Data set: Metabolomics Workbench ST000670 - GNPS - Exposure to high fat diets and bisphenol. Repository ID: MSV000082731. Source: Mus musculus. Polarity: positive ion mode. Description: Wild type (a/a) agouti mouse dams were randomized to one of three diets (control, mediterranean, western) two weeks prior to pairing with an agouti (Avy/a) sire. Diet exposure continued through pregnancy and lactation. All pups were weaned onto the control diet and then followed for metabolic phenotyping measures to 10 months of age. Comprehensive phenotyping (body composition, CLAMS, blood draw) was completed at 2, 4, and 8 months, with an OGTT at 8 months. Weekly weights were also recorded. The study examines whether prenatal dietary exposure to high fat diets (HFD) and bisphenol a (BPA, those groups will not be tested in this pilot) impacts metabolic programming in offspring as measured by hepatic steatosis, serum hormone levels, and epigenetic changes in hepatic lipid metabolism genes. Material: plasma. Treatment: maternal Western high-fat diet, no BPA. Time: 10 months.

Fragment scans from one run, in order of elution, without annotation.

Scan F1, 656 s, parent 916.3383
(579.535, 51);(603.535, 17);(605.548, 38);(611.879, 103);(612.886, 106);(613.890, 33);(631.564, 23);(904.833, 30);(909.788, 999);(916.341, 269)

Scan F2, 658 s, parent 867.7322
(253.253, 36);(578.684, 36);(579.533, 862);(580.536, 999);(581.543, 36);(581.913, 26);(582.111, 75);(582.299, 44);(582.482, 31);(865.040, 37)

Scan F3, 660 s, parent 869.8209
(161.131, 7);(243.210, 7);(369.351, 208);(579.534, 52);(580.538, 278);(581.541, 538);(582.544, 425);(668.635, 14);(867.030, 6);(869.827, 999)

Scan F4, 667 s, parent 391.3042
(57.072, 15);(71.087, 25);(113.133, 14);(121.028, 20);(149.023, 999);(167.033, 117);(279.160, 46)

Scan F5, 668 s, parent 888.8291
(369.352, 851);(589.556, 703);(591.570, 999);(593.584, 133);(601.520, 236);(615.572, 121);(617.583, 78);(666.620, 184);(871.812, 226);(888.835, 984)

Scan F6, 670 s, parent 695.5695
(251.047, 31);(327.231, 84);(363.168, 54);(370.356, 40);(383.369, 137);(478.388, 134);(492.374, 32);(492.407, 255);(580.536, 278);(695.574, 999)

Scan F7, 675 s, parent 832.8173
(184.074, 72);(369.351, 999);(533.526, 64);(535.544, 769);(559.545, 772);(561.559, 104);(649.518, 41);(656.633, 120);(773.512, 77);(832.812, 974)

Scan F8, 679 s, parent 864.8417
(551.504, 385);(563.540, 75);(565.556, 937);(577.519, 999);(591.572, 943);(593.586, 149);(786.598, 326);(847.817, 160);(850.786, 952);(864.836, 919)

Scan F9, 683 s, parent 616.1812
(102.128, 13);(149.023, 999);(167.033, 94);(191.071, 21);(209.077, 16);(261.147, 18);(279.159, 42);(391.284, 183);(557.162, 67);(616.176, 379)

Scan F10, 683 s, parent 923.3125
(577.516, 27);(579.532, 6);(603.536, 16);(607.558, 5);(634.865, 11);(871.770, 125);(876.800, 37);(907.768, 30);(907.839, 89);(923.309, 999)

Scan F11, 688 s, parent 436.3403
(149.022, 60);(149.097, 52);(165.091, 235);(191.106, 57);(205.123, 45);(219.136, 42);(401.346, 38);(413.266, 144);(429.375, 999);(436.343, 39)

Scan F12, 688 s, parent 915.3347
(369.352, 414);(609.867, 21);(610.873, 313);(611.881, 345);(612.887, 218);(613.893, 67);(614.898, 12);(690.622, 100);(855.801, 21);(915.338, 999)

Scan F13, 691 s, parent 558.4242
(59.051, 91);(233.177, 82);(307.303, 94);(385.351, 87);(403.356, 161);(427.357, 134);(445.247, 85);(445.369, 999);(541.396, 124);(558.427, 542)

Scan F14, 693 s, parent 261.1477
(98.975, 999);(116.986, 402);(158.022, 452);(159.014, 297);(177.026, 594);(195.059, 779);(196.024, 486);(196.058, 278);(219.026, 440);(220.091, 294)

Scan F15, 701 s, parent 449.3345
(59.062, 999);(371.161, 26);(377.327, 27);(395.263, 236);(412.258, 56);(412.290, 148);(412.305, 260);(449.334, 581)

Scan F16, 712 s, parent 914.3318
(608.861, 22);(609.865, 296);(610.874, 321);(611.878, 267);(612.884, 145);(613.893, 52);(832.582, 12);(887.534, 15);(887.748, 674);(914.326, 999)

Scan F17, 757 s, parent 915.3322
(609.867, 28);(610.873, 317);(611.880, 352);(612.885, 207);(613.892, 77);(614.894, 10);(855.798, 6);(912.400, 6);(915.336, 999)

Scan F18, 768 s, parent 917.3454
(610.909, 8);(611.879, 42);(612.886, 614);(613.893, 328);(614.896, 27);(914.406, 7);(917.348, 999)

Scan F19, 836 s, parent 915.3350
(609.864, 30);(610.873, 328);(611.879, 332);(612.885, 205);(613.890, 72);(614.893, 10);(912.418, 7);(915.335, 999)

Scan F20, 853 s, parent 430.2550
(88.112, 999);(102.135, 169);(164.110, 164);(165.091, 437);(166.095, 190);(205.116, 294);(333.301, 140);(344.985, 119);(387.902, 202);(430.253, 904)

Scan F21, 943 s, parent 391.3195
(57.072, 20);(71.087, 26);(113.132, 17);(121.028, 18);(149.024, 999);(167.034, 112);(279.160, 50)

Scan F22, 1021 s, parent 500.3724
(59.051, 53);(88.112, 8);(102.128, 38);(117.090, 38);(175.132, 101);(233.174, 53);(291.216, 32);(410.989, 12);(483.352, 534);(500.379, 999)

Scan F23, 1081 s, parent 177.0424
(54.988, 561);(56.966, 257);(71.950, 52);(98.975, 599);(98.982, 999);(116.986, 368);(134.998, 359);(149.014, 302);(153.006, 76)

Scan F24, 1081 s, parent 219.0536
(56.967, 86);(98.976, 999);(116.986, 524);(134.995, 433);(153.008, 86);(158.997, 94);(177.006, 195);(177.046, 460);(195.015, 337);(195.052, 441)

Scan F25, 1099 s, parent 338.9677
(98.977, 117);(177.007, 211);(195.016, 376);(198.989, 125);(237.028, 215);(237.064, 126);(274.975, 303);(292.988, 999);(335.033, 198);(338.968, 526)
